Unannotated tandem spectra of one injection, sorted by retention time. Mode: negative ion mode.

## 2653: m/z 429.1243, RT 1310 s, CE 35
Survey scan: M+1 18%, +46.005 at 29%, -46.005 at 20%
191.1570 4
237.1107 4
297.0980 3
339.1968 100
341.0894 36
352.0142 4
383.1398 90

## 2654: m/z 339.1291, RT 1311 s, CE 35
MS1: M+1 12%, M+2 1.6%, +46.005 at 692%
100.9258 4
113.0125 10
118.9772 6
130.9854 5
142.9350 10
148.9841 3
160.8504 12
162.0879 9
178.9301 53
207.0465 81
208.0641 100
209.0047 41
295.2007 4

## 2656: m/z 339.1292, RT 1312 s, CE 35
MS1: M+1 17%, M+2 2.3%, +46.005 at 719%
161.0081 8
207.0729 100
208.0524 23

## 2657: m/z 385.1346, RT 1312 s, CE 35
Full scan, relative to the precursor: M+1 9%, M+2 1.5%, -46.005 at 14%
339.2207 6
340.2878 49
341.1739 100

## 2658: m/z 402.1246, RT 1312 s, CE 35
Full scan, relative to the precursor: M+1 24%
135.0834 10
157.0027 12
167.1815 14
297.9126 28
306.1448 11
308.1859 13
336.1780 10
355.8481 72
357.6818 8
383.2302 36
384.3805 100

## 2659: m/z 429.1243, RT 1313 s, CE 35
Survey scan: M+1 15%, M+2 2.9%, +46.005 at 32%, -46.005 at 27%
297.1111 14
299.1386 5
339.2282 100
340.1900 4
341.2556 28
382.6552 9
383.2857 96
410.9598 16

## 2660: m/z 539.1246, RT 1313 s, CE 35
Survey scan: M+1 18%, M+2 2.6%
155.0933 15
199.0219 100
274.8257 13
379.1031 6
393.9447 5
396.2493 8
403.2746 26
405.3275 18
410.4741 6
426.4548 9
443.3409 6
449.1755 10
451.1863 12
454.3166 4
457.1428 9
465.0928 6
466.7807 14
472.5532 6
481.0743 43
495.0919 27
497.1724 76
521.2832 7
523.0617 14

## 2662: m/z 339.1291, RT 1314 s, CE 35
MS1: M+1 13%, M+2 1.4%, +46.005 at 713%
160.9745 7
207.0690 100
208.0561 20

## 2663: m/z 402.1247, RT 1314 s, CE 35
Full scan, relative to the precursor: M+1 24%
139.0482 8
272.1523 15
301.1387 13
311.9338 5
355.2266 27
356.0657 100
358.2301 41
382.1407 26
383.2561 15
384.3270 40

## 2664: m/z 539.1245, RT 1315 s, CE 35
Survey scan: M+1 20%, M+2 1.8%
154.9069 13
199.0788 79
199.8926 13
264.1267 6
336.1851 9
353.0249 13
378.2034 16
394.2125 100
409.3455 19
426.1460 22
441.8175 28
447.9622 14
452.4138 16
456.5129 11
494.2025 10
496.0572 72
502.1346 11
505.3491 15
508.3911 7

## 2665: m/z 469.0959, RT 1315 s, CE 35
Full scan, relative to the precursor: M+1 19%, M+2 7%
339.1388 39
340.1669 7
363.0794 4
385.0443 54
422.9323 100
425.2620 3

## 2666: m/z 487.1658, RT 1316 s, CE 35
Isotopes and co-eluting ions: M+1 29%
144.9383 55
146.0630 8
146.9686 29
289.1827 17
341.1202 53
343.0593 5
352.8366 6
358.1153 3
383.3284 3
385.0484 12
390.6992 4
398.9053 9
403.2895 6
440.9422 28
442.8809 9
447.1807 11
457.0821 7
467.3327 4
469.2426 100
471.2459 4

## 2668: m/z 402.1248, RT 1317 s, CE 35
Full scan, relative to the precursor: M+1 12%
313.8831 38
321.8682 56
356.1018 100
357.3078 13
358.2060 53
383.9170 29

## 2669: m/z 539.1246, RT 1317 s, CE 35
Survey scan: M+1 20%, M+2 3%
154.8036 9
198.9868 49
200.1790 6
346.1423 15
360.3046 7
380.0801 6
391.9107 9
394.1169 100
408.3079 4
422.2365 11
494.3028 31
496.2953 37
508.6949 7
521.8613 7

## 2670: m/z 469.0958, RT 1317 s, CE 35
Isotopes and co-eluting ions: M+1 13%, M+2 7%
339.1785 48
340.3117 17
383.2516 3
384.9955 66
422.9284 100

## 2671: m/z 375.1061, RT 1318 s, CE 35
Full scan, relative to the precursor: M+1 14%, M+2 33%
339.1862 100

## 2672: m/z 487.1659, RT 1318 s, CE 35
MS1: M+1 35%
147.0898 22
254.1609 7
307.0605 10
317.1248 12
339.3026 49
341.2877 55
342.3540 38
371.8754 4
372.8147 10
390.8033 14
392.0540 3
395.1038 13
397.0093 15
398.9017 3
403.1094 6
424.1240 9
441.0716 43
443.2663 11
443.9636 14
467.1143 4
469.1693 100

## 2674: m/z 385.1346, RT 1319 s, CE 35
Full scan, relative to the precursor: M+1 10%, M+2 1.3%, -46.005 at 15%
339.1567 100

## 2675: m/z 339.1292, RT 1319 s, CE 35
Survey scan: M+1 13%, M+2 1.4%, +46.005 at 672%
161.0601 8
207.0738 100

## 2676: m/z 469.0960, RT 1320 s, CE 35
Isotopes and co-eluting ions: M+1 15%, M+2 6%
339.1471 45
385.0704 100
422.9544 76

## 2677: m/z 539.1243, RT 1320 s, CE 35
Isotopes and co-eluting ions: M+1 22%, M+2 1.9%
198.9620 13
272.9692 9
345.8048 38
360.0759 11
394.0604 79
408.0965 20
409.1077 10
411.0189 56
420.2949 11
456.2554 9
465.8806 5
473.5511 5
494.2475 27
495.9713 100
503.0385 14
521.9041 19

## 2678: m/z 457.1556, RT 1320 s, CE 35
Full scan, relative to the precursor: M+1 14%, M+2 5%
222.9997 7
225.0840 17
229.1683 11
253.3153 7
275.2307 14
277.3199 19
292.8428 28
308.9709 15
333.1941 7
339.2298 100
341.1222 74
344.4089 14
350.0728 6
353.2526 9
369.2840 12
372.3600 11
383.2408 48
393.8834 42
411.2230 44
438.2804 15
439.4990 17

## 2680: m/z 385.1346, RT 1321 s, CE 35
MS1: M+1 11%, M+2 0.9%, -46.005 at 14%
339.1703 100

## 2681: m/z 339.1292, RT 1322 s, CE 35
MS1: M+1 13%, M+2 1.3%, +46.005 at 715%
160.9998 8
207.0402 100

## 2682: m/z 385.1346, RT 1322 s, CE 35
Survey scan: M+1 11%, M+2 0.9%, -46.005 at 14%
339.1833 11
340.2786 100

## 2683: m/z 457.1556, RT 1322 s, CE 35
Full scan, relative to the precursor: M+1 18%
172.0912 15
202.9416 8
230.9585 5
294.9362 9
311.0585 83
333.0535 14
335.1995 6
339.1578 100
341.2254 73
360.4122 9
368.1458 22
394.9496 8
409.3924 26
410.2203 38
411.2526 35
429.7885 21

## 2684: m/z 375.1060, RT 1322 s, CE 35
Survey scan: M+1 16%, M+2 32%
339.2318 100

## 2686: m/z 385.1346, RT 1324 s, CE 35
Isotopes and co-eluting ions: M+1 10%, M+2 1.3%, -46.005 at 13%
339.1687 100

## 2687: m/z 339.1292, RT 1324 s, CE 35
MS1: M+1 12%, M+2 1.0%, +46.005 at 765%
161.0453 7
207.0268 100

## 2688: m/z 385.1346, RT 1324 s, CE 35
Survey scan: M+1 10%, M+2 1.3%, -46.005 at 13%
339.1889 9
340.1948 100

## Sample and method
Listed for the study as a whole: Petroselinum crispum, blank sample
MS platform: LTQ-FT (Thermo Fisher Scientific)
Sample: organism: Petroselinum crispum; tissue: root; treatment: cultivation shelf grown, 34S labeled; cultivar: Paramount
Study: LC-MS analysis of parsley
